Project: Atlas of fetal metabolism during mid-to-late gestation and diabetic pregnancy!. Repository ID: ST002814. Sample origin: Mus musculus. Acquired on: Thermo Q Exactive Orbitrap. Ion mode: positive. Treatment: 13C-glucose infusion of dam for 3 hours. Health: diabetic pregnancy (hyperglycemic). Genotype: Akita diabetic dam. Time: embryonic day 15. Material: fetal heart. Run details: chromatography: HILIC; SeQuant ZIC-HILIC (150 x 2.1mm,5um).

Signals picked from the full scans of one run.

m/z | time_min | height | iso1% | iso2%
298.3463 | 23.48 | 6.5e3 | - | -
151.0323 | 23.48 | 6.1e3 | - | -
202.9633 | 23.48 | 5.2e3 | - | -
212.0103 | 23.54 | 9.2e3 | - | -
117.1388 | 23.54 | 4.0e3 | - | -
194.1287 | 23.54 | 3.5e3 | - | -
270.3148 | 23.60 | 8.2e3 | - | -
219.1488 | 23.66 | 9.6e3 | - | -
213.1954 | 23.66 | 4.3e3 | - | -
242.2836 | 23.72 | 2.4e4 | 19 | -
164.9705 | 23.72 | 6.3e3 | - | -
300.9278 | 23.72 | 5.7e3 | - | -
296.2576 | 23.72 | 3.9e3 | - | -
128.0706 | 23.72 | 3.3e3 | - | -
214.2525 | 23.78 | 1.8e4 | - | -
157.1335 | 23.78 | 4.7e3 | - | -
371.0286 | 23.78 | 4.0e3 | - | -
181.9968 | 23.85 | 5.5e3 | - | -
230.2108 | 23.85 | 3.9e3 | - | -
391.9598 | 23.91 | 1.7e4 | - | -
180.9814 | 23.91 | 1.1e4 | - | -
244.2628 | 23.91 | 4.6e3 | - | -
241.2159 | 23.91 | 4.1e3 | - | -
188.0917 | 23.91 | 4.0e3 | - | -
193.0017 | 23.96 | 4.0e4 | - | -
178.9860 | 23.96 | 2.8e4 | - | -
194.9971 | 23.96 | 1.6e4 | - | -
196.0127 | 23.96 | 6.8e3 | - | -
169.0017 | 23.96 | 6.6e3 | - | -
210.0281 | 23.96 | 6.1e3 | - | -
207.0174 | 23.96 | 5.6e3 | - | -
500.8893 | 23.96 | 3.5e3 | - | -
164.1068 | 23.96 | 3.5e3 | - | -
295.9722 | 24.03 | 7.7e3 | - | -
113.0599 | 24.03 | 3.5e3 | - | -
201.1482 | 24.03 | 3.5e3 | - | -
194.1287 | 24.08 | 3.4e3 | - | -
168.1381 | 24.08 | 3.3e3 | - | -
231.1587 | 24.15 | 3.6e3 | - | -
193.1432 | 24.21 | 4.2e3 | - | -
260.1487 | 24.21 | 3.9e3 | - | -
200.2369 | 24.21 | 3.6e3 | - | -
196.1257 | 24.26 | 5.1e3 | - | -
495.9336 | 24.26 | 4.2e3 | - | -
380.3362 | 24.26 | 4.2e3 | - | -
246.1696 | 24.26 | 3.8e3 | - | -
237.1853 | 24.26 | 3.6e3 | - | -
280.1538 | 24.33 | 4.5e3 | - | -
130.1590 | 24.33 | 3.6e3 | - | -
195.1376 | 24.33 | 3.3e3 | - | -
209.1533 | 24.38 | 4.1e3 | - | -
462.1453 | 24.38 | 3.7e3 | - | -
247.2262 | 24.45 | 3.8e3 | - | -
212.1764 | 24.51 | 2.1e4 | - | -
250.1044 | 24.51 | 3.6e3 | - | -
212.1273 | 24.56 | 2.7e4 | - | -
212.1175 | 24.56 | 7.4e3 | - | -
319.1657 | 24.56 | 4.6e3 | - | -
211.0965 | 24.56 | 3.9e3 | - | -
347.1956 | 24.56 | 3.5e3 | - | -
137.0248 | 24.63 | 4.2e3 | - | -
218.2114 | 24.63 | 4.0e3 | - | -
171.1202 | 24.68 | 6.2e3 | - | -
79.0405 | 24.68 | 5.1e3 | - | -
238.1993 | 24.68 | 3.8e3 | - | -
258.2787 | 24.74 | 4.2e3 | - | -
302.1379 | 24.74 | 3.5e3 | - | -
297.2415 | 24.74 | 3.5e3 | - | -
212.0601 | 24.80 | 2.7e4 | - | -
409.2439 | 24.80 | 7.2e3 | - | -
269.2105 | 24.80 | 4.2e3 | - | -
139.0752 | 24.80 | 3.9e3 | - | -
309.1802 | 24.86 | 3.8e3 | - | -
262.1646 | 24.86 | 3.7e3 | - | -
212.0120 | 24.92 | 1.8e4 | - | -
230.1303 | 24.92 | 5.1e3 | - | -
241.1443 | 24.92 | 4.2e3 | - | -
138.0548 | 24.92 | 3.9e3 | - | -
194.1538 | 24.98 | 8.1e3 | - | -
538.0118 | 24.98 | 4.7e3 | - | -
304.2993 | 25.05 | 1.7e4 | 25 | -
171.0532 | 25.05 | 5.7e3 | - | -
268.1538 | 25.05 | 4.4e3 | - | -
212.0148 | 25.11 | 1.3e4 | - | -
171.0876 | 25.11 | 1.0e4 | - | -
171.1198 | 25.11 | 6.9e3 | - | -
324.1434 | 25.11 | 4.4e3 | - | -
171.1045 | 25.11 | 4.4e3 | - | -
208.1625 | 25.11 | 4.3e3 | - | -
242.1385 | 25.11 | 4.0e3 | - | -
194.1288 | 25.11 | 3.7e3 | - | -
230.2475 | 25.16 | 5.9e4 | 15 | -
212.0622 | 25.16 | 2.9e4 | - | -
460.0339 | 25.16 | 4.7e3 | - | -
361.1747 | 25.16 | 4.4e3 | - | -
227.1635 | 25.23 | 4.6e3 | - | -
230.2108 | 25.23 | 3.5e3 | - | -
138.0912 | 25.29 | 3.9e3 | - | -
468.3885 | 25.35 | 4.5e3 | - | -
452.3937 | 25.35 | 4.3e3 | - | -
